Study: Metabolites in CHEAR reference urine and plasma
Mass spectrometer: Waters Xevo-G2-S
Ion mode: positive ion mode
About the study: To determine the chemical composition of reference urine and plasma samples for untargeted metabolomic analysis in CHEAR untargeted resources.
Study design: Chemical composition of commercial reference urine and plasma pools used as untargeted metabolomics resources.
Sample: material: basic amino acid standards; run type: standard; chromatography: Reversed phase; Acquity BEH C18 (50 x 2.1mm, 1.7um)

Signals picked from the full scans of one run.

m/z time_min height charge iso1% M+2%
241.173 6.44 8.0e3 - - -
286.027 6.44 5.5e3 - - -
259.027 6.44 1.2e3 - - -
139.993 6.46 1.4e3 - - -
757.130 6.46 1.2e3 - - -
257.017 6.48 1.3e3 - - -
611.202 6.49 7.3e3 1 41 -
168.082 6.49 7.1e3 - - -
154.065 6.49 5.0e3 - - -
155.073 6.49 4.7e3 - - -
666.146 6.49 2.7e3 - - -
154.074 6.49 1.9e3 - - -
253.086 6.49 1.1e3 - - -
622.171 6.51 2.2e5 1 35 12
311.591 6.51 1.1e5 2 35 -
389.124 6.51 1.0e5 - - -
211.123 6.51 2.3e4 1 10 -
644.156 6.51 1.8e4 - - -
234.057 6.51 1.7e4 - - -
170.096 6.51 9.2e3 - - -
624.141 6.51 8.4e3 - - -
644.118 6.51 4.7e3 - - -
390.152 6.51 3.4e3 - - -
646.155 6.51 3.1e3 - - -
169.087 6.51 2.6e3 - - -
168.071 6.51 1.8e3 - - -
667.139 6.51 1.4e3 - - -
102.035 6.53 7.7e3 - - -
368.574 6.53 1.5e3 - - -
167.013 6.57 9.2e3 - - -
110.020 6.57 1.9e3 - - -
141.981 6.57 1.2e3 - - -
663.211 6.57 1.1e3 - - -
337.103 6.57 1.1e3 - - -
229.140 6.58 3.1e3 - - -
272.033 6.58 2.7e3 - - -
417.140 6.60 1.5e4 - - -
292.104 6.60 1.0e4 - - -
274.048 6.60 7.1e3 - - -
194.118 6.60 1.2e3 - - -
288.926 6.60 1.2e3 - - -
583.199 6.62 2.8e4 1 30 -
583.169 6.62 7.0e3 - - -
293.102 6.62 1.7e3 - - -
621.145 6.62 1.1e3 - - -
314.100 6.63 4.4e3 - - -
253.071 6.63 3.9e3 - - -
627.189 6.63 2.4e3 - - -
137.995 6.63 1.4e3 - - -
311.588 6.65 3.3e3 - - -
368.079 6.65 1.8e3 - - -
158.960 6.65 1.7e3 - - -
311.605 6.65 1.4e3 - - -
251.081 6.65 1.2e3 - - -
182.986 6.70 2.3e3 - - -
254.063 6.73 1.5e5 1 14 2
239.040 6.73 2.5e4 - - -
235.169 6.73 4.3e3 - - -
279.094 6.75 9.4e3 1 16 -
172.112 6.75 1.4e3 - - -
160.087 6.77 1.7e3 - - -
328.113 6.79 4.3e3 - - -
296.025 6.79 3.6e3 - - -
122.553 6.79 2.9e3 - - -
118.086 6.79 2.8e3 - - -
111.021 6.79 2.2e3 - - -
655.225 6.79 1.7e3 - - -
122.541 6.79 1.6e3 - - -
141.984 6.79 1.1e3 - - -
553.189 6.80 5.6e4 1 34 10
598.246 6.80 3.0e4 - - -
575.167 6.80 1.8e4 1 28 -
296.031 6.80 4.0e3 1 17 -
144.983 6.80 2.9e3 - - -
229.143 6.80 2.8e3 - - -
443.196 6.80 2.2e3 - - -
328.098 6.80 1.5e3 - - -
137.985 6.80 1.4e3 - - -
122.548 6.82 4.5e3 - - -
237.044 6.82 3.5e3 - - -
565.171 6.82 2.1e3 - - -
290.025 6.82 1.7e3 - - -
279.091 6.84 8.2e3 - - -
389.211 6.84 1.6e3 - - -
355.220 6.86 8.1e3 - - -
650.164 6.86 4.1e3 - - -
269.026 6.87 1.0e5 - - -
571.045 6.87 5.8e4 - - -
573.045 6.87 3.9e4 - - -
168.081 6.87 3.5e4 1 13 -
149.015 6.87 2.6e4 - - -
190.041 6.87 1.9e4 - - -
156.080 6.87 1.7e4 - - -
288.024 6.87 1.3e4 - - -
575.040 6.87 1.2e4 1 30 -
272.159 6.87 1.1e4 - - -
126.047 6.87 7.7e3 - - -
141.059 6.87 7.3e3 - - -
287.032 6.87 3.5e3 - - -
271.973 6.87 2.8e3 - - -
539.036 6.87 2.6e3 - - -
153.058 6.87 2.1e3 - - -
585.039 6.87 1.3e3 - - -
301.073 6.87 1.3e3 - - -
259.028 6.87 1.2e3 - - -
270.034 6.89 4.9e6 1 14 36
255.010 6.89 4.0e5 1 13 37
154.065 6.89 8.7e4 - - -
274.028 6.89 8.4e4 1 13 1
191.049 6.89 7.8e4 1 16 34
155.072 6.89 3.3e4 - - -
197.107 6.89 2.1e4 - - -
128.063 6.89 2.1e4 1 15 8
115.055 6.89 2.1e4 1 11 4
162.023 6.89 1.2e4 1 9 36
151.013 6.89 9.1e3 1 12 -
141.056 6.89 6.3e3 - - -
127.055 6.89 6.3e3 - - -
170.095 6.89 5.8e3 - - -
140.049 6.89 4.4e3 - - -
217.053 6.89 4.4e3 - - -
211.123 6.89 4.0e3 - - -
220.042 6.89 2.9e3 - - -
172.078 6.89 2.8e3 - - -
235.067 6.89 2.6e3 - - -
178.124 6.89 2.5e3 - - -
337.099 6.89 2.0e3 - - -
176.027 6.89 1.8e3 - - -
113.039 6.89 1.7e3 - - -
188.020 6.89 1.5e3 - - -
118.066 6.89 1.3e3 - - -
203.040 6.89 1.3e3 - - -
141.069 6.89 1.3e3 - - -
139.053 6.89 1.2e3 - - -
219.052 6.89 1.2e3 - - -
74.016 6.89 1.1e3 - - -
366.135 6.91 6.4e3 - - -
125.987 6.91 5.4e3 - - -
167.071 6.91 2.4e3 - - -
157.092 6.91 1.1e3 - - -
388.063 6.93 6.6e4 - - -
390.057 6.93 5.8e3 - - -
160.085 6.93 1.5e3 - - -
466.257 6.94 5.9e3 - - -
488.334 6.94 4.1e3 - - -
399.248 6.96 1.2e6 1 19 3
421.229 6.96 6.7e5 1 19 2
819.468 6.96 5.7e5 1 40 10
444.303 6.96 2.3e5 1 22 3
299.159 6.96 3.2e4 - - -
803.494 6.96 1.5e4 - - -
472.335 6.96 1.4e4 - - -
303.992 6.96 6.6e3 - - -
405.256 6.96 6.0e3 - - -
423.213 6.96 4.4e3 - - -
305.992 6.96 4.2e3 - - -
437.178 6.96 3.3e3 - - -
488.323 6.96 2.8e3 - - -
98.986 6.96 2.4e3 - - -
446.337 6.96 1.7e3 - - -
487.336 6.96 1.7e3 - - -
307.987 6.96 1.4e3 - - -
446.280 6.96 1.1e3 - - -
335.116 6.98 4.4e3 - - -
321.149 6.98 3.3e3 - - -
321.131 6.98 1.9e3 - - -
332.325 6.98 1.7e3 - - -
567.203 7.01 7.7e4 1 33 16
612.260 7.01 6.4e4 1 34 -
589.185 7.01 6.2e4 1 37 11
987.432 7.01 1.1e4 - - -
284.327 7.01 1.4e3 - - -
169.080 7.01 1.3e3 - - -
301.137 7.04 2.9e3 - - -
288.920 7.04 2.0e3 - - -
324.216 7.04 1.2e3 - - -
358.207 7.06 1.4e3 - - -
321.169 7.06 1.2e3 - - -
171.110 7.06 1.2e3 - - -
472.331 7.08 3.2e3 - - -
335.126 7.08 1.5e3 - - -
182.985 7.08 1.2e3 - - -
492.028 7.08 1.1e3 - - -
151.016 7.08 1.1e3 - - -
178.121 7.11 2.9e3 - - -
275.038 7.11 1.3e3 - - -
324.104 7.13 4.6e3 - - -
118.088 7.13 2.1e3 - - -
122.548 7.15 4.8e3 - - -
110.020 7.15 1.3e3 - - -
280.106 7.15 1.2e3 - - -
190.045 7.17 1.2e3 - - -
252.217 7.17 1.1e3 - - -
139.989 7.18 3.4e3 - - -
149.020 7.18 1.7e3 - - -
350.323 7.20 1.6e3 - - -
226.951 7.20 1.3e3 - - -
364.334 7.20 1.2e3 - - -
358.201 7.22 1.4e3 - - -
639.399 7.25 2.6e3 - - -
256.006 7.25 1.7e3 - - -
279.090 7.27 1.3e4 - - -
398.325 7.27 5.6e3 - - -
463.301 7.27 5.1e3 - - -
530.394 7.27 5.1e3 - - -
574.432 7.27 4.2e3 - - -
595.374 7.27 3.6e3 1 26 -
305.992 7.27 2.4e3 - - -
375.246 7.27 2.1e3 1 21 -
552.346 7.27 1.7e3 - - -
112.016 7.27 1.7e3 - - -
399.323 7.27 1.4e3 - - -
507.324 7.29 8.3e3 - - -
442.347 7.29 7.9e3 1 23 -
419.269 7.29 5.0e3 - - -
515.175 7.29 3.4e3 - - -
530.374 7.29 2.1e3 - - -
360.358 7.29 1.7e3 - - -
662.479 7.29 1.6e3 - - -
463.269 7.29 1.1e3 - - -
469.118 7.30 1.6e4 1 31 -
430.379 7.30 5.7e3 - - -
486.375 7.30 4.7e3 - - -
398.319 7.30 2.5e3 - - -
274.056 7.30 2.4e3 - - -
419.261 7.30 2.3e3 - - -
491.108 7.30 2.2e3 - - -
530.407 7.30 1.9e3 - - -
515.157 7.30 1.6e3 - - -
501.110 7.32 4.0e3 - - -
237.043 7.32 1.8e3 - - -
501.088 7.34 1.4e3 - - -
157.087 7.35 1.2e3 - - -
154.059 7.35 1.1e3 - - -
662.209 7.37 1.0e4 - - -
663.203 7.37 4.1e3 - - -
684.193 7.37 1.8e3 - - -
184.986 7.37 1.7e3 - - -
364.343 7.37 1.5e3 - - -
502.110 7.37 1.2e3 - - -
448.287 7.39 1.1e4 1 21 -
425.209 7.39 4.4e3 - - -
399.250 7.39 3.2e3 - - -
112.018 7.39 1.4e3 - - -
708.509 7.39 1.2e3 - - -
139.988 7.40 4.3e3 - - -
178.126 7.40 2.2e3 - - -
274.047 7.42 3.7e3 - - -
349.277 7.42 1.6e3 - - -
240.034 7.44 2.4e4 - - -
474.018 7.44 2.8e3 - - -
141.985 7.44 2.0e3 - - -
355.274 7.44 1.5e3 - - -
102.034 7.46 8.3e3 - - -
408.363 7.46 3.9e3 - - -
496.413 7.46 2.9e3 - - -
473.336 7.46 2.3e3 - - -
385.282 7.46 1.9e3 - - -
540.441 7.46 1.7e3 - - -
341.249 7.46 1.1e3 - - -
239.060 7.46 1.1e3 - - -
364.338 7.48 5.9e3 - - -
408.355 7.48 4.3e3 - - -
385.288 7.48 3.1e3 - - -
452.392 7.48 3.1e3 - - -
341.260 7.48 1.8e3 - - -
429.333 7.48 1.7e3 - - -
450.312 7.49 4.2e3 1 46 -
537.068 7.49 1.3e3 - - -
429.313 7.49 1.2e3 - - -
428.334 7.49 1.2e3 1 46 -
257.008 7.49 1.2e3 - - -
221.024 7.49 1.1e3 - - -
131.536 7.51 1.9e3 - - -
280.103 7.51 1.8e3 - - -
255.001 7.51 1.5e3 - - -
239.066 7.51 1.4e3 - - -
363.206 7.53 3.6e4 1 18 6
305.992 7.53 7.6e3 - - -
357.057 7.53 4.7e3 - - -
280.096 7.53 3.4e3 - - -
358.059 7.53 3.2e3 - - -
252.218 7.53 1.8e3 - - -
356.074 7.54 8.2e4 1 29 -
355.276 7.54 3.6e3 - - -
378.375 7.54 2.4e3 - - -
452.332 7.54 1.9e3 - - -
379.367 7.54 1.8e3 - - -
399.306 7.54 1.7e3 1 26 -
311.254 7.56 1.4e3 - - -
379.347 7.56 1.2e3 - - -
437.131 7.58 1.2e4 1 22 -
437.107 7.58 4.5e3 - - -
111.021 7.58 3.6e3 - - -
141.983 7.58 1.6e3 - - -
398.227 7.59 1.2e4 - - -
438.116 7.59 3.4e3 - - -
509.997 7.61 4.2e3 1 11 -
473.381 7.61 1.6e3 - - -
422.382 7.65 3.6e3 - - -
450.293 7.65 1.3e3 - - -
520.347 7.65 1.3e3 1 52 -
378.353 7.66 9.5e3 - - -
450.317 7.66 4.9e3 - - -
355.262 7.66 2.0e3 - - -
450.286 7.66 1.3e3 - - -
379.337 7.66 1.2e3 - - -
450.345 7.66 1.1e3 - - -
401.395 7.68 1.2e3 - - -
908.249 7.70 6.9e3 - - -
274.050 7.70 3.6e3 - - -
338.332 7.70 2.5e3 - - -
378.317 7.70 1.9e3 - - -
253.067 7.70 1.7e3 - - -
358.201 7.70 1.6e3 - - -
194.117 7.70 1.5e3 - - -
438.087 7.70 1.2e3 - - -
157.082 7.70 1.1e3 - - -
438.131 7.71 2.7e3 - - -
378.293 7.71 1.5e3 - - -
541.007 7.71 1.2e3 - - -
167.021 7.71 1.2e3 - - -
178.122 7.73 3.6e3 - - -
709.496 7.73 1.1e3 - - -
107.062 7.73 1.1e3 - - -
537.038 7.75 3.2e4 1 27 74
541.041 7.75 5.2e3 - - -
118.087 7.75 5.1e3 1 8 -
540.057 7.75 4.2e3 1 46 13
422.373 7.75 2.5e3 - - -
574.992 7.75 1.8e3 1 32 88
538.075 7.75 1.6e3 - - -
337.099 7.75 1.6e3 - - -
143.060 7.75 1.2e3 - - -
438.109 7.77 9.7e3 - - -
541.031 7.77 6.8e3 - - -
184.983 7.77 1.4e3 - - -
501.116 7.77 1.1e3 - - -
423.094 7.77 1.1e3 - - -
237.044 7.79 1.9e3 - - -
271.038 7.80 2.6e3 - - -
172.112 7.80 2.6e3 - - -
274.064 7.80 1.1e3 - - -
719.418 7.84 2.0e3 1 64 -
378.362 7.84 1.3e3 - - -
436.358 7.84 1.2e3 - - -
368.421 7.85 3.8e4 - - -
672.906 7.85 3.3e3 - - -
133.064 7.85 1.9e3 - - -
742.486 7.85 1.3e3 - - -
663.436 7.85 1.1e3 - - -
279.091 7.87 2.0e4 - - -
252.215 7.87 3.0e3 - - -
520.366 7.87 1.6e3 - - -
239.063 7.87 1.2e3 - - -
368.402 7.90 3.3e3 - - -
390.035 7.90 2.3e3 - - -
105.955 7.90 1.4e3 - - -
553.397 7.92 5.3e3 - - -
160.087 7.92 4.9e3 1 11 -
280.094 7.92 3.9e3 - - -
143.057 7.92 1.2e3 - - -
430.908 7.92 1.1e3 - - -
265.960 7.92 1.1e3 - - -
229.140 7.94 6.1e3 - - -
520.347 7.94 2.2e3 - - -
296.030 7.94 2.1e3 - - -
239.058 7.94 1.3e3 - - -
452.277 7.95 2.4e3 - - -
290.022 7.95 2.2e3 - - -
194.115 7.95 1.4e3 - - -
431.380 7.97 6.9e4 - - -
408.304 7.97 1.4e4 - - -
252.067 7.97 1.3e4 - - -
424.281 7.97 4.6e3 - - -
524.444 7.97 2.4e3 1 24 -
457.347 7.97 1.1e3 - - -
144.982 7.99 2.1e4 1 4 48
708.516 7.99 6.9e3 - - -
587.544 7.99 4.7e3 - - -
436.391 7.99 4.7e3 - - -
103.957 7.99 3.3e3 - - -
480.422 7.99 2.8e3 - - -
413.316 7.99 2.0e3 - - -
121.966 7.99 1.8e3 - - -
537.046 7.99 1.4e3 - - -
184.981 7.99 1.3e3 - - -
708.499 8.01 8.6e3 1 52 15
582.201 8.01 4.8e3 - - -
565.536 8.01 3.0e3 - - -
663.448 8.01 1.8e3 1 59 -
